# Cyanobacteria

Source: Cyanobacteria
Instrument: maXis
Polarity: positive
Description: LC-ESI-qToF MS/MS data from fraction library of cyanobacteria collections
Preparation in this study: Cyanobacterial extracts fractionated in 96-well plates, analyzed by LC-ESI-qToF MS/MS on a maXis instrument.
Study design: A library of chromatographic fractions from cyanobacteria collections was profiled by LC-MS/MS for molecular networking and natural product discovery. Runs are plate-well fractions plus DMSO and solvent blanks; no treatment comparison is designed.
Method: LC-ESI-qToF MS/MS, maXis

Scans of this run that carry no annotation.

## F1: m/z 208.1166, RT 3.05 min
STRONG: [152.0518,208.1156]
WEAK: [91.0521,95.0654,111.0258,115.0383,115.0638,120.0784,122.0976,133.1046,135.0776,154.0449,164.1077,166.0771,168.0854,169.0834,178.0755,189.1286,195.9581,196.1024,197.0953,202.1185]

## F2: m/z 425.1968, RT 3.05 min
STRONG: [128.0154,280.1723,423.1792]
WEAK: [95.0530,113.0406,168.0847,238.1243,260.1097,277.1360,281.1749,282.1748,292.1539,295.1621,304.2094,361.1703,368.1816,391.2065,393.2329,405.1625,405.2545,408.1929,423.2359]

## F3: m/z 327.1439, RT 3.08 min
STRONG: [223.0937,327.1424]
WEAK: [145.0660,156.0116,167.1107,174.1008,175.1423,180.9850,189.1151,192.0688,208.1101,213.0701,214.0814,215.0814,222.0311,224.1072,237.9813,276.1093,278.1304,283.0947,285.2897,291.1922]

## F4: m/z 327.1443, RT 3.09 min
STRONG: [223.0921,327.1404]
WEAK: [115.0611,135.0221,161.0661,170.0904,189.1204,205.1604,206.1051,213.0724,215.1806,232.1651,255.1105,261.1526,279.0771,285.2837,292.1948,298.1754,299.0938,311.1640,325.1182,325.1602]

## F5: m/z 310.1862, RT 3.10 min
STRONG: [310.1836]
WEAK: [134.1011,144.0107,148.1070,152.0176,152.0628,153.1067,161.9767,178.1216,194.1597,235.0916,240.9595,242.0854,250.0842,251.0952,262.1330,277.2978,280.9588,291.1988,304.1507,307.1801,308.1838]

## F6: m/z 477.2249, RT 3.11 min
STRONG: [477.2202]
WEAK: [154.0489,164.0412,167.0849,181.1242,216.1509,220.0957,237.1498,244.1687,253.1085,274.0955,315.2198,324.1212,329.1641,355.1880,381.1042,383.2036,402.2492,415.1794,416.2401,436.2708,449.1814]

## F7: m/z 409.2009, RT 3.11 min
STRONG: [134.0917,143.0950,154.0300,230.0788,233.1142,235.1273,236.1434,263.1530,275.1187,277.1366,304.2104,307.1480,334.1701,389.1722,390.1350,390.1788,391.1894,392.1814,393.1997,407.1868,409.1975]
WEAK: [276.1280]

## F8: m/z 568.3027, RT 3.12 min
STRONG: [568.2960]
WEAK: [164.0757,189.0766,216.1390,225.1264,250.0747,262.0231,284.0537,367.1027,389.2078,395.2781,405.1364,439.1386,441.1239,441.2318,442.1195,528.2901,558.2599,565.1970,565.2616,565.3133,566.2705]

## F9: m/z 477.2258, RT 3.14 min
STRONG: [477.2214]
WEAK: [99.0429,108.0451,123.0673,148.0742,175.1002,244.1627,284.0667,327.1431,329.1591,352.1870,383.2118,384.2291,389.2373,393.2006,409.1606,409.1928,411.2071,442.8891,457.1893,475.1741,475.2334]

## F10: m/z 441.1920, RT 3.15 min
STRONG: [189.1080,248.0457,250.0640,252.0625,263.1591,280.1727,281.1701,284.0522,286.0498,287.0530,296.1697,304.2101,325.0762,327.0821,398.0998,409.1987,439.1300,441.1912]
WEAK: [128.0150,285.0555,326.0852,328.0781]

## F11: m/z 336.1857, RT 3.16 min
STRONG: [136.1113,154.0680,156.0713,161.0989,165.1278,168.0848,169.0902,170.0835,180.0735,182.1023,183.1065,188.1426,189.1064,194.0981,195.1038,204.0928,222.1313,263.1553,284.1270,302.1918,313.1298,318.2183]

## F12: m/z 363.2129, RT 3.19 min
STRONG: [190.1230,361.2325,363.2099]
WEAK: [117.0681,129.0715,145.0996,153.0722,172.1118,173.0963,183.0176,188.1228,189.1103,196.9704,217.0913,223.1181,227.1871,229.2027,238.0918,290.1957,321.1996,347.6672,361.1988]

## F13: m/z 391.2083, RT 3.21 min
STRONG: [391.2051]
WEAK: [113.0429,131.0896,149.0213,168.0810,191.1516,207.1178,233.1670,235.1435,240.1581,278.1193,287.1241,292.1234,314.1625,333.7009,347.2166,365.6932,373.1676,374.1975,375.2127,377.2314,389.1974]

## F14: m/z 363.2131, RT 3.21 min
STRONG: [264.1371,361.2052,361.2349,363.2090]
WEAK: [115.0590,127.0243,134.0941,145.0660,153.1031,163.1135,168.0847,172.1080,175.0957,190.1071,195.0982,206.1508,252.1909,304.7620,307.1419,345.1778,347.1849,354.1207]

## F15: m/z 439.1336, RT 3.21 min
STRONG: [250.0606,277.1366,284.0525,285.0570,286.0494,325.0803,359.2156,398.1031,437.2188,439.1279]
WEAK: [95.0492,162.0603,226.1235,248.0451,251.0715,275.1174,278.1501,282.0342,360.2119,389.1705,394.1987,399.1020]

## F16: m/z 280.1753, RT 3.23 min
STRONG: [280.1723]
WEAK: [96.0238,100.0213,121.0991,134.9436,151.0753,161.0955,165.1151,165.1381,189.1096,199.0237,203.1046,222.1527,224.1102,227.1854,235.0978,235.1924,242.1289,245.1930,263.1548,263.2011,264.2080]

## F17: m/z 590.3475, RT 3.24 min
STRONG: [244.1328,329.2079,590.3433]
WEAK: [122.1043,182.0765,196.1059,223.1595,245.1323,256.0779,261.1059,320.0851,321.0579,361.1403,364.1659,397.1919,408.1669,510.7486,511.2345,528.3087,571.2435,587.3434,588.6223]

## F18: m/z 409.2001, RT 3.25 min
STRONG: [223.1269,263.1572,275.1208,277.1343,347.2149,375.2127,376.2138,391.1864,393.2031,407.1850,409.1948]
WEAK: [222.1288,259.1239,278.1393,293.1333,303.1920,304.1857,337.1882,377.2055,389.1726,406.1586,407.2439]

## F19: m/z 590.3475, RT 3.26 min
STRONG: [244.1333,245.1339,590.3447]
WEAK: [98.0077,105.0662,134.0941,158.0969,164.0886,199.0238,225.1247,234.1437,236.1441,291.2058,319.1494,349.2054,366.1655,396.2169,519.3333,544.4648,545.6310,547.2501,587.2867]

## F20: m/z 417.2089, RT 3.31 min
STRONG: [205.1691,361.2302]
WEAK: [145.1009,186.1244,188.1437,201.0758,203.0364,236.1440,247.1827,264.1540,279.1536,320.2048,362.2333,378.2018,414.1745,415.1714,415.2073]

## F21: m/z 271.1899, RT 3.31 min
STRONG: [193.0879,271.1880]
WEAK: [135.1170,138.0711,151.0572,151.1160,158.0940,162.0780,177.1313,185.0669,189.0685,189.1068,214.1017,217.2001,224.0225,227.1193,247.0780,250.1220,253.1339,257.2640,259.1349,261.1122]

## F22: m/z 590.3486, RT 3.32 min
STRONG: [244.1328,245.1365,590.3433]
WEAK: [134.0949,197.1199,223.1283,329.2081,546.3581]

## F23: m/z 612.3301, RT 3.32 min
STRONG: [355.1613,356.1601,612.3240]
WEAK: [127.0916,131.0485,140.1062,155.0758,174.1323,205.1690,279.1536,308.1346,317.1565,331.0955,345.1815,410.2120,430.6521,467.2189,517.3276,549.9490,569.2890,590.3038,594.2611]

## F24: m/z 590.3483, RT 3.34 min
STRONG: [244.1328,245.1353,590.3420]
WEAK: [134.0984,173.0467,179.0623,183.1549,225.1242,232.0984,241.1944,301.1856,309.1171,329.2068,410.4861,411.7249,491.3045,495.9330,512.2788,551.2791,575.6995,581.2764,587.2568]

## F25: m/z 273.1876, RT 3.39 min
STRONG: [189.1049,231.1759,271.1868,273.1835]
WEAK: [91.0541,132.0805,147.0312,161.0915,165.0486,197.0187,202.0959,203.1087,204.0907,211.0839,213.1611,213.2030,214.1735,218.0867,229.1999,255.1648,258.1588,262.1458]

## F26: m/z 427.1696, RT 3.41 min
STRONG: [180.0678,277.1361,304.2087,391.1862,392.1890,393.1978,427.1681]
WEAK: [143.0844,153.1044,154.0317,168.0857,176.0972,181.1153,182.0695,236.1440,249.1536,336.1765,388.1841,391.2364,398.6889,408.1912,409.8294]

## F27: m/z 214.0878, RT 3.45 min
STRONG: [159.0600,187.0896,205.0793,214.0847]
WEAK: [113.0292,135.0545,137.0270,144.9485,146.9925,160.1127,168.0802,178.0437,180.0837,183.0795,186.0076,187.1167,194.0792,194.1097,204.0899,206.0822,207.0739,212.1955]

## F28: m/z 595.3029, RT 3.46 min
STRONG: [267.1523,283.1471,593.2663,595.2950]
WEAK: [75.0011,140.1086,178.1197,195.1177,198.1346,205.1747,265.1738,267.1252,286.1603,293.9223,298.9733,304.2097,331.1027,424.2165,435.2059,503.2643,567.7902,581.3532]

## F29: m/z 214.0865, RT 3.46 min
STRONG: [170.0956,187.0897,196.0962,205.0813,206.0793,214.0835]
WEAK: [100.0218,124.0008,135.0526,145.1019,157.0724,162.0439,168.0838,174.0771,175.0001,177.0492,191.0756,195.0732,197.0916,201.0694,206.1394,207.0806]

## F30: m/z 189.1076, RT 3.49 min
STRONG: [189.1065]
WEAK: [97.0283,107.0750,112.0233,126.0377,127.0940,134.0435,134.0619,138.0853,145.0958,146.9685,147.0559,147.1181,150.1339,152.1062,157.9518,161.0789,165.9858,167.1263,168.0842,169.0280,169.0866]

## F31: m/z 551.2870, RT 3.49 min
STRONG: [236.1450,551.2849]
WEAK: [104.1066,153.0207,161.0662,179.0704,181.1190,182.1034,184.0725,191.1515,317.1082,317.1685,412.2384,427.2229,437.1239,441.2167,447.6899,461.7246,532.2460,548.2657,548.7505,549.3148]

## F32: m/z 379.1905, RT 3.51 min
STRONG: [188.1439,377.2076,379.1884]
WEAK: [115.0398,126.0461,145.1021,151.0720,151.1331,155.1105,156.0549,158.9187,162.1262,167.0876,168.0786,169.0998,182.1080,184.0746,203.0989,222.1241,265.1363,278.1460,312.1410]

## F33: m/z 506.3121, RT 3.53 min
STRONG: [488.3009,489.3015,506.3094]
WEAK: [171.1147,187.0897,295.0666,304.2220,391.2429,392.2411,409.2553,420.2130,423.1925,427.2022,432.1901,449.1902,459.2473,474.0758,481.1483,503.2979,503.3398,504.2750,504.3448]

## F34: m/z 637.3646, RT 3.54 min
STRONG: [244.1324,245.1334,264.1256,620.3314,621.3389]
WEAK: [105.0682,160.0800,175.0897,188.1556,196.1032,197.1442,244.1651,321.2006,336.1962,373.2144,465.2509,481.1919,485.4756,531.2636,617.3211,618.2495,634.3042]

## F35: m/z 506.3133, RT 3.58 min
STRONG: [488.2976,506.3083]
WEAK: [107.0874,138.0543,188.1420,242.0979,250.3110,262.1154,290.1338,304.2080,308.1486,381.2082,387.0829,391.2417,392.2453,409.2589,410.2645,460.1904,489.3014,490.3029,504.2720]

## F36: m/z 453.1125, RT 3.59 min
STRONG: [198.0338,339.0569,341.0575,453.1061]
WEAK: [112.0222,137.0441,221.9689,243.9627,253.0074,270.0349,270.0774,302.1169,310.1329,323.0411,323.2309,333.9338,334.6579,340.0629,342.0617,396.8391,427.2392,441.2071]

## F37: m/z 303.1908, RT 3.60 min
STRONG: [168.0841,303.1911]
WEAK: [70.0557,101.0196,131.0863,133.0980,153.0157,155.9818,171.1226,176.1397,182.0999,194.1044,200.0809,208.0754,208.0862,213.1216,225.1083,273.1508,284.2110,285.1883,285.2185,301.1766]

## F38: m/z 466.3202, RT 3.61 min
STRONG: [240.1608,268.1570,286.1646,287.1687,466.3169]
WEAK: [95.0861,116.0698,163.1467,171.1018,181.1595,182.1598,210.1509,240.1015,241.1598,256.1459,265.1024,269.1602,272.1448,273.1443,278.0959,296.9568,448.3090]

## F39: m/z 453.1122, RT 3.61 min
STRONG: [198.0319,200.0343,311.0615,339.0576,340.0580,341.0547,453.1095]
WEAK: [119.0469,187.1060,229.9828,270.0328,283.0144,313.0631,319.1505,331.2659,336.3057,366.0970,395.6703,406.2624,443.1742,450.2430,451.2394]

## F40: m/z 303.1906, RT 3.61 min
STRONG: [168.0820,303.1875]
WEAK: [110.0717,122.0942,130.9734,147.1077,169.0871,170.0723,173.0363,176.1210,179.1396,190.1566,207.1380,211.0780,226.1157,229.1637,239.1803,254.1420,264.1200,280.1482,285.1076,301.1694]

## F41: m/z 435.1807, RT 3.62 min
STRONG: [277.1342,433.1977,435.1761]
WEAK: [140.0450,143.0809,170.1035,183.0866,197.1051,198.1039,218.0949,219.0960,233.1215,259.1237,266.0302,269.0415,317.1294,377.2350,390.2218,395.3260,399.2175,433.2528,433.3080]

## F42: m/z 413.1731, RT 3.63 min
STRONG: [352.1735,413.1680]
WEAK: [107.0524,133.0981,145.1023,147.1157,164.0580,178.0704,183.0985,187.1088,207.1401,272.8846,294.1000,301.1354,304.2066,334.2068,342.1122,353.1801,362.6702,372.0735,405.1970,410.1921]

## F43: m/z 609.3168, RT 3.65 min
STRONG: [267.1459,594.3058,609.3129]
WEAK: [140.0545,141.0857,157.0753,183.0970,187.0925,192.1009,193.1054,206.1253,220.1057,239.1596,279.1514,285.1648,297.1625,299.1781,313.1544,423.4671,481.2286,482.2162,595.3134]

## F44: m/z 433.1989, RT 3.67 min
STRONG: [433.1961]
WEAK: [147.0988,168.1081,188.1475,197.1079,208.0385,249.0877,276.1426,280.1524,305.2177,306.1885,334.2104,335.1389,347.1667,357.1979,364.0480,395.7022,409.1873,413.2008,417.1304,427.2394,431.1939]

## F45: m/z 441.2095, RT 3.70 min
STRONG: [441.2070]
WEAK: [103.0603,113.0408,114.0431,137.0359,161.1319,169.0539,171.1146,189.1288,196.1005,220.9324,233.0670,302.1931,318.1917,320.2085,352.1737,361.2314,366.1888,411.6972,439.1945,439.2825,439.6960]

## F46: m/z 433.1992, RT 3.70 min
STRONG: [433.1964]
WEAK: [88.0427,130.0390,159.1171,181.1164,187.1089,200.0416,210.1337,213.1244,244.1183,255.1744,296.2544,299.1562,301.1457,325.0827,345.8960,365.2142,370.6599,382.2003,426.6555,430.2289,430.7063]

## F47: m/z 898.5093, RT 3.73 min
STRONG: [433.1954,434.1988,488.2971,489.3020]
WEAK: [271.1711,281.1894,290.1371,367.1719,395.1718,401.8985,435.1923,436.1976,464.1999,484.2400,488.0060,490.3002,506.3084,507.2997,629.7386,633.3293,642.2562,703.3384]

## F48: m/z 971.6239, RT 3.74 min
STRONG: [488.2969,489.2970,504.2712,506.3049,507.3082]
WEAK: [204.1470,226.1098,310.7327,428.1861,433.1943,462.1268,462.2081,477.2361,496.8737,501.3325,507.2286,507.2679,507.3944,508.3136,753.6606,822.7761,920.0687]

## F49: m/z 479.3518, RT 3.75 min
STRONG: [116.0690,156.1385,164.1064,212.1994,268.1533,269.1556]
WEAK: [109.1028,139.1186,153.0181,163.1136,178.0730,182.1087,222.1519,263.1070,362.2874,372.0042,377.2278,380.1248,397.3269,449.3125,459.2004,477.2880]

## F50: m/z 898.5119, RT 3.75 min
STRONG: [433.1950,434.1971,488.2988,489.3006]
WEAK: [333.2068,435.1927,471.4015,484.2267,488.4315,489.0078,489.3600,490.3063,506.3091,523.2614,604.7141,703.9769,705.7999,765.2938]

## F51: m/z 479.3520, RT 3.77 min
STRONG: [212.2007,268.1548]
WEAK: [111.0783,116.0698,152.1110,181.1163,182.0961,197.1888,213.2062,222.1430,269.1575,310.1363,334.1426,355.1965,363.2425,399.0464,449.3209,469.2017,472.7332,476.2895,477.7445,479.3463]

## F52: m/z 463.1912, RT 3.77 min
STRONG: [116.0698,240.1589,268.1546,286.1644,463.1873]
WEAK: [106.0395,113.0223,125.0942,143.1068,163.1461,165.1253,171.1001,171.1225,185.1292,233.0607,287.1646,366.1997,369.1879,377.1528,391.1974,413.1924,448.3112]

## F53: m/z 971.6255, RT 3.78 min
STRONG: [488.2969,489.2957,501.3312,503.3304,504.2684,506.3067,507.3032]
WEAK: [245.1516,331.0992,347.2146,417.2276,462.2462,474.0193,475.5502,490.3165,505.2742,529.1324,532.2594,557.3342,566.2643,908.7172,969.3825]

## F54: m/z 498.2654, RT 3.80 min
STRONG: [95.0919,100.1214,193.0833,290.1360,291.1441,295.1526,495.2333,496.3323,498.2650]
WEAK: [113.0431,186.0941,239.1680,285.1638,290.1912,344.1988,359.1499,367.1717,368.1639,371.1651,391.8198,399.2176,417.3904]

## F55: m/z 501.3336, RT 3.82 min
STRONG: [290.1368,309.1020,501.3296]
WEAK: [138.0502,193.0840,198.1263,212.9850,233.1154,234.1847,244.0622,244.1368,252.1028,291.1390,295.1474,296.1480,374.6693,427.1813,441.1988,443.1449,498.2560,499.2639,499.3078]

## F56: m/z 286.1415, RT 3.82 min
STRONG: [286.1392]
WEAK: [110.0237,110.0863,113.0949,132.9901,154.9644,161.0763,168.0125,168.0848,180.0866,186.0892,192.0992,211.1475,215.1399,217.0856,230.0838,241.1389,243.2389,248.8176,252.1628,265.1902,266.2608]

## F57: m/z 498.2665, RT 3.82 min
STRONG: [100.1154,140.0529,193.0828,195.0817,232.0955,239.1523,267.1511,285.1630,290.1374,295.1452,318.1652,358.2038,366.1237,371.6780,418.2367,442.1232,453.2608,471.2676,479.1901,482.7781,495.2755,498.2607]

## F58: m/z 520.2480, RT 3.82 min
STRONG: [208.0960,393.1495,393.2038,520.2447]
WEAK: [113.0314,142.0685,166.0012,168.0822,176.1421,295.1385,311.1397,392.8763,402.2177,410.2041,412.1971,417.0652,417.2197,459.0640,509.2700,514.8591,517.3149,518.3514]

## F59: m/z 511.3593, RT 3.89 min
STRONG: [461.3194,509.2699,509.3406,511.3554]
WEAK: [109.0676,138.1298,153.0207,189.0879,210.0933,210.1250,295.1472,295.2344,313.2111,362.2346,392.2864,431.1856,434.1622,437.2014,453.2390,462.3206,463.3257,479.3388]

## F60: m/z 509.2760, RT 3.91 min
STRONG: [506.3069,507.3076,509.2715]
WEAK: [99.0469,264.1282,278.1638,329.1322,332.1034,379.2836,401.2444,423.2378,444.1469,461.3199,462.9743,479.3376,480.3368,481.5546,482.2187,488.2992,489.3026,506.7669,507.2664]

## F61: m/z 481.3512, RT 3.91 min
STRONG: [197.2001,267.2379,268.1566,449.3209,479.3522,481.3453]
WEAK: [111.0805,125.1316,154.0589,156.1372,183.0797,221.0685,268.2412,269.2734,379.2769,381.1695,394.2860,398.2122,409.7207,430.1900,431.2061,478.2322]

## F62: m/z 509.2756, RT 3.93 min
STRONG: [506.3081,509.2717]
WEAK: [111.0238,170.9898,197.2085,210.9826,225.1292,226.0858,263.1231,307.8623,308.1517,365.2711,391.2463,397.8904,461.3252,462.3221,479.3408,488.6690,489.3071,498.1786,506.7561,507.3084]

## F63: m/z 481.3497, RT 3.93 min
STRONG: [197.1991,267.2429,449.3166,481.3446]
WEAK: [111.0304,112.0297,116.0711,156.0390,172.1238,180.1373,195.1122,209.0444,336.9228,340.1490,348.2385,377.2551,379.2795,409.2896,432.5047,450.3160,450.3679,464.3026]
